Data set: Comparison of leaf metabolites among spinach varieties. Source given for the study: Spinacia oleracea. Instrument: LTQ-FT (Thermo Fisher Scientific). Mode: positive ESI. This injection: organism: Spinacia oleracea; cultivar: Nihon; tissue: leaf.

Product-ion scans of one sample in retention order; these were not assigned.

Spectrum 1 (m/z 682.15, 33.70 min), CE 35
dominant, over 50% at m/z 330.12 / 329.09.
intermediate, 15 to 50% at m/z 314.07 / 315.13.
minor, up to 15% at m/z 354.17 / 353.05 / 260.06 / 261.00.

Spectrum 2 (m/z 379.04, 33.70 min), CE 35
dominant, over 50% at m/z 310.95.
intermediate, 15 to 50% at m/z 310.05.

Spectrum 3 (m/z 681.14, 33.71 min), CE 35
dominant, over 50% at m/z 329.08.
intermediate, 15 to 50% at m/z 314.06.
minor, up to 15% at m/z 353.09 / 260.12.

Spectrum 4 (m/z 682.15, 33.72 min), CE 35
dominant, over 50% at m/z 330.14 / 329.14.
intermediate, 15 to 50% at m/z 314.05 / 315.06.
minor, up to 15% at m/z 260.13 / 353.00 / 354.06.

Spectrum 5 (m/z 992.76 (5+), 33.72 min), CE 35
dominant, over 50% at m/z 1048.45 / 1104.79.
intermediate, 15 to 50% at m/z 1376.20 / 935.07 / 1189.22 / 755.91 / 736.95 / 700.43 / 1235.78 / 1187.29 / 1360.32 / 949.68 / 918.34 / 1107.21 / 1274.08 / 1064.54 / 682.41.
minor, up to 15% at m/z 1118.72.

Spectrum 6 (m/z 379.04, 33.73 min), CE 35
dominant, over 50% at m/z 310.97.
intermediate, 15 to 50% at m/z 310.00.

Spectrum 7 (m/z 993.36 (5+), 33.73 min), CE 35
dominant, over 50% at m/z 1104.91 / 1105.75 / 944.96 / 1107.80 / 764.62 / 1236.15 / 1048.37 / 949.23 / 1049.29 / 700.54 / 1377.43.
intermediate, 15 to 50% at m/z 1065.06 / 1145.10 / 1376.58 / 821.00 / 934.69 / 1274.67 / 1273.96.

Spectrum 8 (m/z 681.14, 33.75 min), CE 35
dominant, over 50% at m/z 329.10.
intermediate, 15 to 50% at m/z 314.03.
minor, up to 15% at m/z 353.01 / 260.08.

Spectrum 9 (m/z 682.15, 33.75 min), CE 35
dominant, over 50% at m/z 330.09 / 329.08.
intermediate, 15 to 50% at m/z 314.08 / 315.13.
minor, up to 15% at m/z 354.13 / 353.14 / 260.09.

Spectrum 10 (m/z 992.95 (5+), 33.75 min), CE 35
dominant, over 50% at m/z 1105.30 / 764.47 / 1106.93 / 911.54 / 1048.04 / 1376.89 / 1048.94 / 1207.36.
intermediate, 15 to 50% at m/z 1274.47 / 934.77 / 918.41 / 1064.45 / 821.21 / 1104.39 / 700.57 / 1068.67 / 1145.01 / 832.16.

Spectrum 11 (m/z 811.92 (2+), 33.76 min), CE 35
dominant, over 50% at m/z 737.40.
intermediate, 15 to 50% at m/z 680.90 / 736.70 / 680.17 / 789.06.
minor, up to 15% at m/z 667.00 / 1166.50 / 723.48 / 1165.52 / 1223.55 / 794.44 / 793.75 / 666.25 / 1222.54 / 1067.45 / 1164.52 / 1066.43 / 1167.57.

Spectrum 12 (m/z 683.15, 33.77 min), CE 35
dominant, over 50% at m/z 329.08 / 330.07 / 331.04.
intermediate, 15 to 50% at m/z 314.08 / 315.08.
minor, up to 15% at m/z 316.08 / 355.15 / 353.07 / 260.05 / 261.16 / 313.40 / 354.07.

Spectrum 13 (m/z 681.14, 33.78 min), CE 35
dominant, over 50% at m/z 329.04.
intermediate, 15 to 50% at m/z 314.17.
minor, up to 15% at m/z 353.13.

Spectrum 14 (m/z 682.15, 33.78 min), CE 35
dominant, over 50% at m/z 329.13 / 330.11.
intermediate, 15 to 50% at m/z 314.11.
minor, up to 15% at m/z 315.13 / 353.05 / 261.21 / 354.17 / 260.07.

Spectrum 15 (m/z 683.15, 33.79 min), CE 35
dominant, over 50% at m/z 329.15 / 330.15 / 331.18.
intermediate, 15 to 50% at m/z 315.12 / 314.09.
minor, up to 15% at m/z 316.17 / 353.08 / 354.09 / 260.02 / 262.11 / 261.15.

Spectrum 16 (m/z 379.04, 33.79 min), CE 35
dominant, over 50% at m/z 311.02.
intermediate, 15 to 50% at m/z 310.14.

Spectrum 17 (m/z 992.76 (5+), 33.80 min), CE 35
dominant, over 50% at m/z 1104.87 / 1048.03 / 764.51.
intermediate, 15 to 50% at m/z 1144.89 / 1048.67 / 911.40 / 1377.00 / 944.65 / 755.97 / 934.90 / 812.10 / 1188.99 / 1111.82 / 949.03 / 1065.38 / 949.67 / 1366.97 / 821.40.

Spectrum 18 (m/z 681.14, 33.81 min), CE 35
dominant, over 50% at m/z 329.09.
intermediate, 15 to 50% at m/z 314.05.
minor, up to 15% at m/z 353.10 / 260.17.

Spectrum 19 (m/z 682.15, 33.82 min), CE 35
dominant, over 50% at m/z 329.16 / 330.11.
intermediate, 15 to 50% at m/z 314.05.
minor, up to 15% at m/z 315.14 / 353.02 / 354.08 / 260.07.

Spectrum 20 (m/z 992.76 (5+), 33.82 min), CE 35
dominant, over 50% at m/z 1105.30 / 944.83 / 1107.32 / 1048.08 / 1274.10 / 764.44.
intermediate, 15 to 50% at m/z 1104.63 / 1376.39 / 1048.79 / 911.93 / 1207.22 / 949.19 / 1236.10 / 755.99 / 1065.07 / 934.97 / 700.77 / 1189.23.

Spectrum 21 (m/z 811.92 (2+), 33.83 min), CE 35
dominant, over 50% at m/z 737.42.
intermediate, 15 to 50% at m/z 680.94 / 736.66 / 680.17 / 788.81.
minor, up to 15% at m/z 1165.49 / 794.02 / 1166.54 / 723.40 / 666.95 / 728.33 / 666.22 / 789.56 / 1223.62 / 1222.60 / 1067.50 / 671.95 / 1066.56.

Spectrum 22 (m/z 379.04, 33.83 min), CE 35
dominant, over 50% at m/z 310.95.
intermediate, 15 to 50% at m/z 310.09.

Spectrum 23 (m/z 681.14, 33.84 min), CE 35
dominant, over 50% at m/z 329.10.
intermediate, 15 to 50% at m/z 314.06.
minor, up to 15% at m/z 353.11 / 260.20.

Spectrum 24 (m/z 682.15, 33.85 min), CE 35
dominant, over 50% at m/z 329.12 / 330.13.
intermediate, 15 to 50% at m/z 314.08.
minor, up to 15% at m/z 315.05 / 352.93 / 261.04 / 354.05 / 260.08.

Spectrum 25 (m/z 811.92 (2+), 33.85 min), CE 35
dominant, over 50% at m/z 737.40.
intermediate, 15 to 50% at m/z 680.73 / 736.66 / 789.09 / 1166.53 / 794.08.
minor, up to 15% at m/z 679.93 / 723.46 / 666.57 / 1165.56 / 681.37 / 722.71 / 1066.45 / 1223.70 / 1164.50 / 728.98 / 996.43 / 1067.53.

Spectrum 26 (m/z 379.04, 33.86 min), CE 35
dominant, over 50% at m/z 310.96.
intermediate, 15 to 50% at m/z 310.06.

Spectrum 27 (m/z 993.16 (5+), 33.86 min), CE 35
dominant, over 50% at m/z 1104.80 / 944.88 / 1274.04 / 700.60 / 1107.28 / 949.40 / 1065.02.
intermediate, 15 to 50% at m/z 1105.74 / 1144.80 / 1048.01 / 1048.67 / 1376.92 / 935.19 / 765.11 / 821.12 / 934.47 / 755.85 / 764.38.

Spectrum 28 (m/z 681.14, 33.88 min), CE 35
dominant, over 50% at m/z 329.10.
intermediate, 15 to 50% at m/z 314.13.
minor, up to 15% at m/z 353.05 / 260.07.

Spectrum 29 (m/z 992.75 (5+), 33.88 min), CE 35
dominant, over 50% at m/z 1104.57 / 1235.71 / 1376.41 / 1048.64 / 949.71.
intermediate, 15 to 50% at m/z 944.77 / 1274.27 / 1188.90 / 1145.01 / 1047.98 / 1105.45 / 1377.16 / 912.24 / 1065.32 / 764.76 / 595.14 / 1284.20 / 1064.62.

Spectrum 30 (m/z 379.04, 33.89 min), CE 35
dominant, over 50% at m/z 310.95.
intermediate, 15 to 50% at m/z 309.99.

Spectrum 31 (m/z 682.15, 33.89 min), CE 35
dominant, over 50% at m/z 330.16 / 329.10.
intermediate, 15 to 50% at m/z 314.08.
minor, up to 15% at m/z 315.09 / 354.00 / 260.05 / 353.03.

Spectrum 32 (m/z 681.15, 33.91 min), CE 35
dominant, over 50% at m/z 329.05.
intermediate, 15 to 50% at m/z 314.08.
minor, up to 15% at m/z 352.98 / 260.11.

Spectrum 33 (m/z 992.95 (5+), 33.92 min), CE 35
dominant, over 50% at m/z 1104.79 / 1107.30.
intermediate, 15 to 50% at m/z 1048.67 / 764.68 / 1376.83 / 1274.13 / 944.80 / 1274.97 / 700.71 / 949.05 / 821.14 / 1208.42 / 892.85 / 918.31 / 1144.97 / 1235.91 / 756.01 / 1048.02.

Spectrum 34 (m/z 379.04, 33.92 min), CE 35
dominant, over 50% at m/z 311.01.
intermediate, 15 to 50% at m/z 310.14.

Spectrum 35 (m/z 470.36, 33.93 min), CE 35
dominant, over 50% at m/z 341.67 / 429.14 / 350.49 / 366.80.
intermediate, 15 to 50% at m/z 447.95 / 452.20 / 421.29 / 190.22 / 460.86 / 301.62 / 424.21 / 383.30 / 415.53 / 330.17 / 275.19 / 389.14 / 290.37 / 307.12.

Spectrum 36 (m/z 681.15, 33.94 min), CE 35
dominant, over 50% at m/z 329.08.
minor, up to 15% at m/z 314.02 / 353.14.

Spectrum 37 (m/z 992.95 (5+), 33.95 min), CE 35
dominant, over 50% at m/z 944.90 / 1376.27 / 1104.85 / 1107.15 / 1048.35 / 1274.61 / 764.62.
intermediate, 15 to 50% at m/z 820.99 / 1235.88 / 700.40 / 949.61 / 1273.88 / 1188.10 / 1064.71 / 699.38 / 934.74 / 830.95 / 944.15.

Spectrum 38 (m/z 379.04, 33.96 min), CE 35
dominant, over 50% at m/z 311.00.
intermediate, 15 to 50% at m/z 310.01.

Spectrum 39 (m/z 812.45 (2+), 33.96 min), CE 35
dominant, over 50% at m/z 737.88 / 681.21.
intermediate, 15 to 50% at m/z 737.00 / 789.40 / 680.21.
minor, up to 15% at m/z 1166.49 / 794.60 / 1167.54 / 723.76 / 666.50 / 667.42 / 1165.46 / 1067.56 / 1223.61 / 729.04 / 722.96 / 1222.65 / 1068.51.

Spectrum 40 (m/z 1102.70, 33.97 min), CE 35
dominant, over 50% at m/z 666.23 / 665.24.
intermediate, 15 to 50% at m/z 1084.69 / 1044.46 / 486.23 / 647.23 / 648.37 / 892.13 / 485.30.
minor, up to 15% at m/z 893.09 / 339.23 / 608.47 / 504.20 / 607.27 / 746.12 / 971.34 / 598.24 / 989.41.

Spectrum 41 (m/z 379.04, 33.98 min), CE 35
dominant, over 50% at m/z 310.93.
intermediate, 15 to 50% at m/z 309.98.

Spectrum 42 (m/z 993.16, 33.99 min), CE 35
dominant, over 50% at m/z 700.66 / 764.75 / 911.64 / 949.08 / 755.97 / 945.25 / 918.23 / 944.49.
intermediate, 15 to 50% at m/z 821.57 / 935.30 / 850.22 / 893.21 / 805.75 / 805.12 / 934.24 / 830.40.
minor, up to 15% at m/z 961.80 / 793.24.

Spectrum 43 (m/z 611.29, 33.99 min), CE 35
dominant, over 50% at m/z 450.26 / 399.27 / 449.24 / 398.26.
intermediate, 15 to 50% at m/z 397.24 / 579.26 / 448.22.
minor, up to 15% at m/z 195.20 / 367.24 / 438.29 / 437.17 / 196.22 / 366.26 / 578.40 / 369.19 / 236.19 / 593.29 / 197.25.

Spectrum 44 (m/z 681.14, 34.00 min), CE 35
dominant, over 50% at m/z 329.07.
intermediate, 15 to 50% at m/z 314.08.
minor, up to 15% at m/z 359.09 / 353.07 / 260.04.

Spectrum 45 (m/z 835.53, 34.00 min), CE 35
dominant, over 50% at m/z 752.85 / 803.08.
intermediate, 15 to 50% at m/z 793.80 / 738.68 / 696.11 / 820.77 / 753.60 / 706.94.
minor, up to 15% at m/z 804.04 / 509.19 / 548.60 / 455.51 / 817.05 / 682.24 / 687.33 / 812.49 / 587.39 / 549.23.

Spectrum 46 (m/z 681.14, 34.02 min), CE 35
dominant, over 50% at m/z 329.06.
intermediate, 15 to 50% at m/z 314.10.
minor, up to 15% at m/z 359.18 / 353.14.

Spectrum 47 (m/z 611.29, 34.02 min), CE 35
dominant, over 50% at m/z 450.18 / 399.25 / 449.19 / 398.25.
intermediate, 15 to 50% at m/z 579.24 / 397.22 / 448.16 / 195.22 / 366.24.
minor, up to 15% at m/z 437.18 / 438.23 / 196.25 / 367.19 / 369.21 / 237.22 / 370.25 / 436.14 / 236.21.

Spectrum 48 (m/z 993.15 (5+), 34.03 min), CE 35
dominant, over 50% at m/z 1105.05 / 700.56.
intermediate, 15 to 50% at m/z 821.09 / 1048.78 / 1274.23 / 849.81 / 764.43 / 944.95 / 1064.99 / 1107.05 / 1236.30 / 1145.01 / 1189.04 / 1377.36 / 765.27 / 699.08 / 1235.65 / 1376.43.

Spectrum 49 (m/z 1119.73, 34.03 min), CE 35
dominant, over 50% at m/z 1102.74 / 435.83 / 339.13.
intermediate, 15 to 50% at m/z 1100.52 / 747.37 / 795.22 / 1089.77 / 629.78 / 599.19 / 612.45.

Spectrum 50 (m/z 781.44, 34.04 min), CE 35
dominant, over 50% at m/z 698.55.
intermediate, 15 to 50% at m/z 763.45 / 708.52 / 707.69 / 499.40 / 287.85 / 664.39 / 734.93 / 600.93 / 653.24 / 746.93 / 609.27.
minor, up to 15% at m/z 752.93 / 725.26 / 572.58.

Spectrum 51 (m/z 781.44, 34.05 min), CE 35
dominant, over 50% at m/z 643.80 / 633.07 / 734.94.
intermediate, 15 to 50% at m/z 698.46 / 310.37 / 714.46 / 378.01 / 577.46 / 456.26 / 763.96 / 673.52 / 504.44 / 553.22 / 763.23 / 406.85 / 746.18 / 359.31.
minor, up to 15% at m/z 680.28.

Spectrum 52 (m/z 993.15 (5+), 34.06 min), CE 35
dominant, over 50% at m/z 1048.23 / 1376.67 / 764.57 / 1105.20.
intermediate, 15 to 50% at m/z 1107.25 / 1274.10 / 1145.11 / 945.14 / 700.45 / 1104.43 / 949.26 / 950.17 / 934.61 / 1274.76 / 756.18 / 1377.38 / 917.90 / 1235.66.

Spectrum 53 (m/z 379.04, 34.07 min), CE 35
dominant, over 50% at m/z 310.98.
intermediate, 15 to 50% at m/z 309.99.

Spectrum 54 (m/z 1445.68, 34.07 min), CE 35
dominant, over 50% at m/z 1316.76.

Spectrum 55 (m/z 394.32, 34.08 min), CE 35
dominant, over 50% at m/z 310.08 / 345.13 / 318.40 / 281.87.
intermediate, 15 to 50% at m/z 335.40 / 224.09 / 363.19 / 380.20 / 315.56 / 376.31 / 309.20 / 376.95 / 352.41 / 184.16 / 289.31 / 325.97 / 233.49 / 319.15.

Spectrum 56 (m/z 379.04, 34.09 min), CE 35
dominant, over 50% at m/z 310.98.
intermediate, 15 to 50% at m/z 309.99.

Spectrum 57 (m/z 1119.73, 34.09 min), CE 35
dominant, over 50% at m/z 744.24 / 1011.43 / 632.39 / 453.67.
intermediate, 15 to 50% at m/z 527.09.

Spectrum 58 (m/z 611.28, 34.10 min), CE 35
dominant, over 50% at m/z 450.14 / 398.23 / 449.19 / 399.32.
intermediate, 15 to 50% at m/z 579.24 / 397.16 / 448.23.
minor, up to 15% at m/z 195.05 / 438.23 / 367.17 / 366.21 / 369.19 / 437.23 / 370.26 / 237.25 / 196.14 / 436.28 / 578.27.

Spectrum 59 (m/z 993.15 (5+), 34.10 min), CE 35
dominant, over 50% at m/z 1104.97 / 1273.97 / 1048.34 / 1107.34.
intermediate, 15 to 50% at m/z 700.43 / 945.11 / 1145.09 / 821.10 / 1376.58 / 1235.82 / 1105.71 / 918.32 / 1274.88 / 949.51 / 756.20 / 1189.38 / 934.92 / 1064.31.

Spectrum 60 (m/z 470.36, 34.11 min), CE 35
dominant, over 50% at m/z 429.20 / 341.62 / 452.12 / 301.26 / 330.77.
intermediate, 15 to 50% at m/z 389.18 / 370.53 / 453.23 / 302.38 / 461.78 / 339.34 / 365.62 / 412.31 / 386.79 / 200.14 / 313.37 / 350.72 / 425.28.

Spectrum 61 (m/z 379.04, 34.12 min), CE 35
dominant, over 50% at m/z 310.94.
intermediate, 15 to 50% at m/z 309.98.

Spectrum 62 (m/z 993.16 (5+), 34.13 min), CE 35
dominant, over 50% at m/z 1104.88 / 949.15 / 1236.17.
intermediate, 15 to 50% at m/z 1107.27 / 1048.35 / 764.74 / 912.04 / 1376.47 / 1377.30 / 1105.78 / 1064.79 / 700.28 / 700.98 / 944.72 / 820.98 / 1187.85 / 821.85 / 1107.91.

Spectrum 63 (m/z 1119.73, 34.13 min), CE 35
dominant, over 50% at m/z 681.43 / 672.94 / 682.88 / 767.24.
intermediate, 15 to 50% at m/z 716.57 / 937.01 / 768.33.

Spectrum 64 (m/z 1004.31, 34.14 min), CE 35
dominant, over 50% at m/z 949.76 / 985.00 / 913.13 / 648.56 / 987.38.
intermediate, 15 to 50% at m/z 981.42 / 962.39 / 805.45 / 840.92 / 815.21 / 828.33 / 721.26.

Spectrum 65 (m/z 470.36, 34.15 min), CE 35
dominant, over 50% at m/z 429.27 / 341.53 / 458.49 / 301.35 / 342.42 / 453.23 / 330.85.
intermediate, 15 to 50% at m/z 395.76 / 303.41 / 452.11 / 275.17 / 350.44 / 426.12 / 302.37 / 240.83 / 308.11 / 432.59 / 379.77.

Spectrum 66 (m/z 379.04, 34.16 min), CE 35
dominant, over 50% at m/z 310.98.
intermediate, 15 to 50% at m/z 309.99.

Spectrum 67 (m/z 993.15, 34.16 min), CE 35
dominant, over 50% at m/z 949.22 / 911.93 / 918.14 / 821.43 / 831.07 / 700.71 / 756.17.
intermediate, 15 to 50% at m/z 944.82 / 934.78 / 902.42 / 935.58 / 849.65 / 699.72 / 764.42 / 907.17 / 822.22 / 836.51 / 704.63.

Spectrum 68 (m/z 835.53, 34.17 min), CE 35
dominant, over 50% at m/z 802.79 / 753.01 / 696.37 / 794.13 / 682.15.
intermediate, 15 to 50% at m/z 817.49 / 752.30 / 803.47 / 673.30 / 795.07 / 697.39 / 744.85 / 548.36 / 804.09 / 642.13.
minor, up to 15% at m/z 761.04 / 811.76 / 772.42.

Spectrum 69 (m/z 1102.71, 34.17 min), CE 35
dominant, over 50% at m/z 666.29 / 665.22.
intermediate, 15 to 50% at m/z 1084.55 / 648.24 / 486.28 / 485.45 / 1044.30.
minor, up to 15% at m/z 892.12 / 971.44 / 647.14 / 607.31 / 608.26 / 834.69 / 633.28 / 989.60 / 339.11 / 893.30 / 487.34.

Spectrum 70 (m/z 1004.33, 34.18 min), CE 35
dominant, over 50% at m/z 669.01 / 958.60 / 294.01.
intermediate, 15 to 50% at m/z 987.85.

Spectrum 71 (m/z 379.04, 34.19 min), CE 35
dominant, over 50% at m/z 310.96.
intermediate, 15 to 50% at m/z 309.98.

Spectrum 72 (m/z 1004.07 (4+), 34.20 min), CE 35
dominant, over 50% at m/z 946.84 / 957.24.
intermediate, 15 to 50% at m/z 949.46 / 1037.43 / 1049.98 / 916.42 / 1199.06 / 868.13 / 986.65 / 1040.54.
minor, up to 15% at m/z 987.68 / 975.30 / 1395.56.

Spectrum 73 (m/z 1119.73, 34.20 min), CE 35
dominant, over 50% at m/z 897.15 / 529.46 / 1101.65 / 893.34 / 745.52.
intermediate, 15 to 50% at m/z 812.16.

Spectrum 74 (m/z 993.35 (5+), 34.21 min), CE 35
dominant, over 50% at m/z 1274.52 / 949.44 / 1104.81 / 1048.40 / 1377.52 / 1107.54 / 700.52 / 1145.30 / 764.64 / 1049.02.
intermediate, 15 to 50% at m/z 1065.49 / 934.76 / 944.82 / 821.07 / 1376.67 / 917.95 / 755.88 / 1235.88.
